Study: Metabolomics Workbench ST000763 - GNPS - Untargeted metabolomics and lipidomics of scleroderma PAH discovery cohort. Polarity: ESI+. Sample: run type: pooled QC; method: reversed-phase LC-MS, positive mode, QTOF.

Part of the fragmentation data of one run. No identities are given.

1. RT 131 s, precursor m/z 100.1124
53.0431 66
55.0580 919
55.0844 35
58.0692 90
59.0658 12
83.0881 678
100.1145 999

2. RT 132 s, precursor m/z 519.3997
221.1532 17
238.1473 10
239.1608 51
269.1478 15
295.1863 9
295.2041 14
296.1710 20
385.3042 10
405.3015 20
459.2080 45
459.2689 13
460.2505 60
460.2914 12
465.3887 14
483.3835 17
501.3985 29
502.3969 23
519.3998 999

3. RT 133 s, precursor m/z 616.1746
498.1530 16
557.1635 111
616.1773 999

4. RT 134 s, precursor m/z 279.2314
54.9879 26
67.0547 28
98.9766 999
121.0320 35
128.0567 26
149.0241 808
158.0114 21
158.9978 532
159.0339 674
173.0526 47
196.1035 26
201.0462 412
205.0872 83
219.0148 60
219.0544 221
219.0901 182
223.1644 28
261.2187 33

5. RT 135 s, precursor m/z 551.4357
59.0624 82
184.0750 130
185.0750 60
294.2610 19
295.1974 955
311.0296 20
464.3391 104
491.1548 33
491.2010 25
491.2808 41
491.3246 41
497.4441 33
506.3427 33
507.3517 29
516.4340 17
533.4240 30
533.4567 26
551.4359 999

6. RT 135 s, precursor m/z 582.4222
104.1072 22
184.0730 116
506.3611 57
524.3702 999
582.4202 132

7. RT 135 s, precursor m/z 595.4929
185.1194 34
279.2356 76
316.1994 47
375.3546 29
391.3579 147
405.3753 124
417.3398 37
421.3732 33
429.3550 25
435.3468 164
523.4559 29
535.1785 54
541.4604 93
559.4707 528
560.4783 196
577.4808 999
578.4879 53
595.4885 667

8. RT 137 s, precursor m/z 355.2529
109.1056 17
179.0885 17
226.1206 12
295.1948 999

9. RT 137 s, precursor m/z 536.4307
104.1096 108
163.1463 102
175.1465 105
184.0759 258
281.0490 178
331.3077 96
347.2948 132
369.2784 127
383.2968 181
405.3138 98
419.3108 163
420.2400 109
465.3731 314
476.1787 96
501.3918 537
519.4006 999
525.3629 101
536.4348 310

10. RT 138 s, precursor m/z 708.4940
184.0731 194
469.1825 19
524.3696 17
525.3589 32
546.3482 14
546.3619 16
602.3073 106
617.1812 15
645.3394 10
646.3240 13
648.2020 33
648.2982 18
648.3206 28
649.3345 11
649.3529 18
650.4357 999
690.4260 16
708.4944 150

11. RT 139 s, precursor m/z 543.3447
104.1083 86
162.9466 21
240.1001 11
316.9536 13
323.2286 18
341.3047 27
343.6587 9
395.1702 7
447.2170 15
459.2119 19
459.2266 9
503.2360 19
504.7972 8
506.2884 20
506.3573 113
507.3716 11
513.8066 65
543.3454 999

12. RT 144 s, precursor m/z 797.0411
104.1075 44
184.0733 56
487.2788 158
492.3419 23
506.3583 65
524.3724 718
525.3778 41
546.3519 999
547.3580 81
627.4736 18
737.1902 11
797.0345 512

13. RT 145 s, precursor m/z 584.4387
104.1075 17
133.0894 17
184.0752 67
185.0772 30
219.1753 18
301.2959 15
371.2324 24
479.3891 17
497.2773 26
508.3736 75
524.3716 33
525.3788 155
526.3758 999
531.4382 45
549.4376 52
549.4658 27
554.3312 26
567.4580 165

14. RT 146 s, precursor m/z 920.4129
521.1382 51
594.1658 105
638.1552 827
656.1674 47
920.4108 999

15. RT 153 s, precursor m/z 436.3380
71.0875 56
84.0832 61
88.1157 125
127.1485 60
149.0228 725
167.0366 223
261.1482 115
265.1537 65
271.9711 88
279.1636 74
293.0815 91
335.2007 81
353.2003 350
377.2231 77
391.2844 999
419.2271 54
419.2734 54
419.3153 218

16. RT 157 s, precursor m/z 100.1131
53.0443 71
55.0571 859
58.0695 46
83.0871 724
100.1137 999

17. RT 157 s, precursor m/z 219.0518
54.9891 75
55.0018 12
71.9528 14
98.9768 999
158.9966 228
159.0320 259

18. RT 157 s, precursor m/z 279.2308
69.0705 22
88.1131 134
97.1017 35
98.9759 999
121.0299 33
149.0237 604
157.0555 19
158.9967 675
159.0324 651
173.0521 28
177.0478 20
196.1454 24
201.0472 339
205.0870 52
219.0219 57
219.0539 245
219.0894 170
279.2295 167

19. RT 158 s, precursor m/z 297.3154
85.0669 272
126.0605 249
126.0713 276
127.0828 278
149.0187 360
154.1019 550
159.1187 497
163.1470 314
196.0865 276
210.1635 999
214.1551 792
243.2112 307
255.1385 393
279.2170 247
279.2325 805
279.2664 247
280.2010 330
297.3167 255

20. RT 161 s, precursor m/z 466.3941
74.0988 81
127.0861 80
294.3252 121
312.3221 395
319.2157 168
333.2757 129
347.2200 263
348.2403 132
403.3525 999
406.2002 95
406.2103 213
406.2593 285
413.3438 263
430.3244 195
431.3539 873
449.3488 150
449.3759 249
466.3921 846

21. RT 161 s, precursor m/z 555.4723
59.0628 161
59.0856 7
495.2614 13
497.2737 32
537.4041 26
555.4687 999

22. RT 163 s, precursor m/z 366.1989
88.1126 379
149.0238 60
201.0406 64
201.0536 74
223.0723 37
223.1037 126
225.1260 83
261.9993 50
279.0926 999
279.1884 31
282.1856 52
283.1371 86
283.1887 41
314.9388 44
324.1874 44
331.2688 90
349.3116 80
366.1969 440

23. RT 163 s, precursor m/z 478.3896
88.1133 999
223.0891 18
327.2307 17
346.3113 38
391.1513 18
395.2528 43
397.2996 31
401.2239 12
415.3517 52
437.3117 26
443.3403 48
443.3601 13
450.2227 20
460.1872 51
460.3701 33
460.4156 26
461.2896 22
478.3849 911

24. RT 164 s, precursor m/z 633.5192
59.0630 126
353.1973 30
355.2155 41
498.1451 14
513.3214 5
537.3232 7
570.3706 10
571.1751 6
571.1917 7
573.3212 22
597.4218 15
614.3893 6
616.1539 5
616.1785 37
616.4727 8
633.5179 999

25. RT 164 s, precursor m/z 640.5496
59.0641 15
81.0733 19
137.1336 16
171.1010 13
263.2344 13
279.2331 225
297.2441 49
315.2507 32
361.2263 20
362.2433 14
405.3737 24
559.4678 23
577.4878 84
595.4977 53
605.5201 46
622.3853 16
623.5215 25
640.5494 999

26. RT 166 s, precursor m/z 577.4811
149.1352 15
175.1468 17
184.0721 17
279.2312 16
391.3582 59
399.3437 25
405.3748 62
433.3646 19
433.3983 26
441.3458 20
463.3730 58
517.3706 14
532.2924 29
541.3798 87
541.4620 35
541.4902 22
559.4699 518
577.4799 999

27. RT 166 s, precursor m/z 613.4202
262.2254 17
279.2288 94
280.2361 76
297.2399 35
298.2459 36
315.2599 48
392.3632 34
405.3695 23
406.3722 49
436.3475 30
488.0541 18
542.4655 34
560.4711 109
578.4488 29
578.4872 180
595.4231 20
596.4989 174
613.4248 999

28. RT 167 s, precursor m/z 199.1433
70.0659 43
98.9610 151
98.9761 125
98.9808 26
113.9922 147
115.0843 19
129.1003 20
138.9657 41
139.0814 61
157.0627 87
157.0924 87
157.1046 97
157.1361 65
157.9738 355
157.9919 65
158.0158 195
181.1586 23
199.1442 999

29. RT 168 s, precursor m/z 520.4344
163.1497 57
184.0693 107
223.1735 116
239.1599 254
240.1644 222
251.1974 71
279.2335 139
303.2257 108
304.2298 53
347.2859 54
383.2998 56
391.2849 57
419.2990 42
449.3840 79
467.3816 181
467.3992 78
485.4072 201
503.4138 999

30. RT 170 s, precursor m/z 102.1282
53.0065 6
57.0754 8
58.0680 33
60.0478 395
60.0848 267
72.0812 7
74.0995 24
84.0812 7
102.1297 999

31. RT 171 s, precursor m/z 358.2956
87.0460 77
88.1116 20
91.0540 27
153.0714 58
165.0762 20
185.0921 42
212.2351 29
229.0401 21
256.9649 39
281.2428 26
298.2651 74
298.2896 32
313.1469 87
313.2515 22
341.0945 999
341.1716 23
341.2994 40
358.2942 652

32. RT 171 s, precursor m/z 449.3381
59.0634 752
306.1646 37
348.1994 158
366.2335 81
449.3330 999

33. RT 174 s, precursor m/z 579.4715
59.0631 261
137.1342 49
139.1112 90
173.1373 68
185.1156 101
279.2308 87
333.2786 34
373.3857 48
419.3530 38
459.3289 40
519.2425 142
525.4632 62
543.4616 121
543.4789 222
544.4915 73
561.4481 142
561.4830 999
562.4629 133

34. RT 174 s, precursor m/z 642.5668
125.1314 12
155.1069 14
165.1243 13
193.1614 16
207.1677 10
245.2292 40
263.2340 77
281.2484 250
299.2601 66
317.2677 151
326.3108 19
361.2251 19
362.2360 27
561.4809 22
579.4884 37
597.5069 13
625.5459 13
642.5648 999

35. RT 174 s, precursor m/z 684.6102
88.0781 13
88.1138 307
184.0690 21
299.2061 10
341.0247 22
429.0782 8
564.3458 14
569.4004 66
595.4128 19
599.4639 43
613.5191 34
621.4349 58
621.4609 60
624.4609 20
625.3712 10
638.1636 10
667.4171 20
684.6149 999

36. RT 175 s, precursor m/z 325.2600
84.0824 143
88.1111 933
121.1023 129
127.0852 220
163.1451 200
167.0742 152
180.1810 210
181.0606 105
198.1544 83
208.1720 999
223.1237 175
223.1648 117
226.1790 176
238.1550 121
265.1567 127
280.0981 458
308.1704 206
308.2639 961

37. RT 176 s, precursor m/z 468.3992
88.1171 153
89.0603 62
109.1029 71
133.0845 136
151.1109 69
151.1513 55
195.1156 63
195.1249 79
239.1405 70
283.1805 549
387.3639 66
397.3493 112
405.3698 652
409.3243 46
415.3570 775
433.3674 999
451.3661 401
451.4008 191

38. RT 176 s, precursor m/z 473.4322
88.0767 35
88.1134 999
413.2486 25
473.4289 880

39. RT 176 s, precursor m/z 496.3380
88.1155 28
111.0871 42
111.0993 11
184.0729 163
283.1690 177
355.3237 95
443.3908 365
461.3985 22
478.3323 99
479.4066 176
496.3356 999

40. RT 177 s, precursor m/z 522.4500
88.1154 41
133.0998 39
137.0779 38
173.1332 38
184.0711 146
240.2349 86
259.1700 47
350.3078 36
357.2805 51
381.3235 38
393.2917 49
451.3872 86
469.4020 470
487.3719 46
487.4188 586
504.4172 126
505.4244 999
522.4520 499

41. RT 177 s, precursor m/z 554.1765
73.0490 30
207.0337 107
223.0627 285
266.9985 189
281.0515 232
297.0807 45
315.0857 12
341.0160 38
355.0689 667
371.1000 999
429.0955 17
445.1218 17
503.1108 13
519.1328 33
519.1500 16
537.1473 87
537.4286 11
554.1749 308

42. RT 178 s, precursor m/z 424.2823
96.9921 38
149.0255 6
153.0534 11
167.0826 10
222.1233 16
236.1317 14
237.1479 270
239.1484 26
265.1387 13
266.1530 123
282.1532 14
310.1422 7
323.2085 22
389.3026 13
407.3381 42
422.2646 71
422.2908 14
424.2827 999

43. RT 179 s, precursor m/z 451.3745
59.0662 139
89.1151 68
167.0744 47
283.2594 61
368.1318 278
368.2198 208
391.2600 215
397.3332 216
407.2639 73
433.3590 490
433.3781 427
433.3948 527
434.2370 226
434.3517 226
451.3692 999

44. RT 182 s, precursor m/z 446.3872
59.0644 239
60.0635 62
60.0711 79
165.0868 57
165.0956 29
191.1375 31
208.1089 16
263.2310 18
281.0557 38
281.2368 19
317.2704 20
411.3114 116
428.3557 118
429.2895 24
429.3772 71
446.3881 999

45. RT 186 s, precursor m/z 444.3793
59.0636 151
100.1132 321
299.1577 56
309.2022 158
309.2198 119
310.2122 793
315.1830 70
323.2250 162
324.2289 999
381.3728 122
383.2495 118
384.2430 123
384.2632 261
384.2950 46
395.3114 78
399.2410 142
409.3589 79
427.2945 51

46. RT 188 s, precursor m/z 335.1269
84.0784 9
149.0239 39
206.1717 14
209.1156 7
252.1352 16
252.1655 23
335.1232 999

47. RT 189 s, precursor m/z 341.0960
152.0560 18
152.0661 12
165.0642 12
228.0927 14
229.0519 72
251.0434 68
265.0681 46
323.2245 162
341.0942 999

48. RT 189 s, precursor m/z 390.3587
57.0730 29
71.0891 11
83.0900 47
88.1143 60
137.0240 30
307.2121 22
313.2831 136
330.2485 999
349.0421 48
349.0698 24
355.2801 339
373.1847 235
373.2265 99
390.3602 818

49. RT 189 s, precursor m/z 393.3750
71.0873 107
72.0897 75
84.0850 94
121.0253 81
149.0237 999
150.0269 808
151.0265 560
167.0333 151
168.0382 109
169.0352 122
235.2108 97
263.1595 174
281.1651 200
333.2739 151
333.3330 71
351.1982 73
352.3081 485
375.3209 76

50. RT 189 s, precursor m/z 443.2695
88.1150 18
184.0727 16
309.2092 818
323.2246 999
324.2298 69
341.2505 21
383.2434 229
383.2743 45
383.2924 72
385.2249 23

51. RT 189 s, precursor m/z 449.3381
59.0629 180
59.0842 10
104.9930 81
315.2254 60
348.1909 25
356.0808 25
366.1829 19
366.2018 19
367.2814 999
375.2470 13
389.2605 301
407.1767 14
449.3328 516

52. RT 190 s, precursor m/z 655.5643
59.0632 119
165.0842 10
184.0608 7
311.1107 7
311.2372 9
367.2830 8
535.3306 12
582.2431 6
595.3737 29
595.4254 16
597.4022 10
602.5065 7
619.4175 10
638.2878 35
638.3271 27
638.4137 10
655.5604 999

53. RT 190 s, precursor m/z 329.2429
57.0710 7
62.0642 6
95.0885 7
98.9861 101
102.1336 11
174.9895 69
176.9890 28
250.9905 5
251.0025 18
252.9969 59
270.1464 24
311.3070 6
311.3294 6
312.1530 9
312.2984 13
329.2432 999

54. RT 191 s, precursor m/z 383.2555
88.1156 10
309.2071 40
323.2241 999
324.2256 46
325.2899 13
341.2423 18
383.2563 674

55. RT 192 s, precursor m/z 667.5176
184.0788 8
309.2107 227
323.1035 14
323.1746 7
323.2255 138
323.2498 29
341.2305 11
367.2804 22
383.2431 50
607.4012 28
607.4998 183
667.5197 999

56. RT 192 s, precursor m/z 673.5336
315.2231 15
329.2427 999
367.2798 172
389.2648 69
613.4126 66
613.5068 38
637.4280 23
673.5317 727

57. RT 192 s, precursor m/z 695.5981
350.3061 108
351.3089 999
367.2847 22
580.5408 123
635.4449 45
695.5993 307

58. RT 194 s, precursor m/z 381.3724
84.0826 118
88.1099 281
88.1250 161
102.1257 130
163.1524 219
172.9474 225
212.1044 187
260.9792 138
280.2043 250
298.1787 221
321.2084 153
322.1691 230
322.2096 230
323.2246 999
363.3222 571
363.3647 489
364.3102 327
381.3684 334

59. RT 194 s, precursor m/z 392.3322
57.0719 19
71.0870 32
72.0913 13
113.1327 12
121.0318 30
149.0230 999
150.0262 554
167.0341 117
168.0392 63
234.2044 58
250.1987 19
261.1469 12
262.1514 31
271.9428 21
279.1620 50
280.1620 65
309.1614 13
351.3075 19

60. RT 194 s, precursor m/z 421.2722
112.9993 278
169.0259 967
250.1572 41
257.0009 83
313.9952 122
338.2076 91
338.9567 32
363.0815 49
421.2706 999

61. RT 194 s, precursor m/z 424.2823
96.9948 43
133.0843 19
222.1110 15
222.1228 39
237.1054 15
237.1486 570
239.1461 93
252.1278 16
265.1442 40
266.1521 135
310.1414 46
323.2256 110
323.2505 6
341.2251 6
378.2722 26
407.3455 52
424.2854 999

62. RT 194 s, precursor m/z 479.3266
59.0626 255
88.1134 738
89.1143 149
379.1938 15
443.3688 81
461.3825 33
479.3237 999

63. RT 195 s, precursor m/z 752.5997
81.0187 16
178.1243 14
184.0728 249
220.1630 30
221.1751 441
222.1824 47
236.1718 16
249.1737 17
250.1777 330
266.1722 167
294.1606 18
362.2805 20
362.3012 192
391.2852 42
408.3082 999
632.3439 35
692.3840 52
752.6037 133

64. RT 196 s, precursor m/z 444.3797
59.0631 477
324.2243 7
399.2522 39
409.3289 5
427.3050 7
444.3772 999

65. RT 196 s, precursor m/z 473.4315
88.0773 34
88.1137 999
413.2665 124
473.4290 985

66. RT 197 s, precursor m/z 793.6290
149.0215 29
184.0723 45
221.1772 320
222.1755 32
244.1888 27
248.1595 27
249.1696 65
250.1785 336
266.1743 151
294.1711 28
362.2994 192
391.2845 83
403.2480 58
408.3095 999
677.4975 28
733.4285 51
775.5351 40
776.6227 40

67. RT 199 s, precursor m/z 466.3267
74.0988 55
75.1023 15
88.1125 27
209.0271 34
223.0617 47
225.0598 15
236.1306 42
343.0146 28
345.0133 19
349.2510 25
379.3036 20
402.3784 27
406.2510 58
408.2945 27
413.3306 48
421.2754 42
449.3655 47
466.3308 999

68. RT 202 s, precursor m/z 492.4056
60.0843 23
100.1132 12
101.1085 40
102.1284 999
149.0257 12
251.0471 27
307.1095 35
363.1740 90
419.2343 94
457.3496 12
475.2971 133
492.4016 528

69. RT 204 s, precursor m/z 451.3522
59.0634 168
60.0732 51
60.0841 56
88.1120 20
149.0298 20
184.0759 23
368.1916 40
369.2350 32
391.2831 33
392.2924 17
393.2127 17
393.2729 25
393.2883 50
416.3589 118
416.3780 28
433.3701 26
434.3655 195
451.3484 999

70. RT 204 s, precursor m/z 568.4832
88.1126 47
217.1902 57
243.2053 47
265.2165 52
279.2371 149
415.3575 96
473.4319 29
487.4421 64
487.4672 43
497.4352 288
505.4189 35
508.2309 53
515.4467 407
533.4567 932
550.3683 69
551.4403 102
551.4662 492
568.4841 999

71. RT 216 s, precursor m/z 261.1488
98.9758 999
99.9813 551
140.0000 122
141.0032 316
141.0382 205
158.9951 251
159.0320 152
159.9948 174
160.0344 392
178.0960 138
200.0541 146
201.0615 293
219.1194 153

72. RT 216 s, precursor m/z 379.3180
84.0806 22
172.9428 84
214.9532 114
217.1994 9
253.1584 48
256.9622 10
258.9616 10
278.1846 10
292.1613 21
296.1566 52
337.2306 56
379.3182 999

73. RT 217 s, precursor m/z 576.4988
102.1228 34
251.2006 67
279.2348 276
305.2488 44
319.2407 68
389.3458 33
411.3229 34
417.3804 74
431.3481 53
447.3497 117
475.3778 69
489.3874 94
523.4531 58
541.4367 30
541.4623 338
558.4606 70
559.3820 50
559.4663 999

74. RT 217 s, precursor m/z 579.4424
121.1086 20
184.0681 12
279.2296 19
281.2462 11
293.2443 12
300.2114 23
302.2368 8
401.3482 9
457.2652 19
525.4691 46
543.4532 37
543.4771 31
561.4847 176
561.5009 26
562.4858 16
579.4358 999
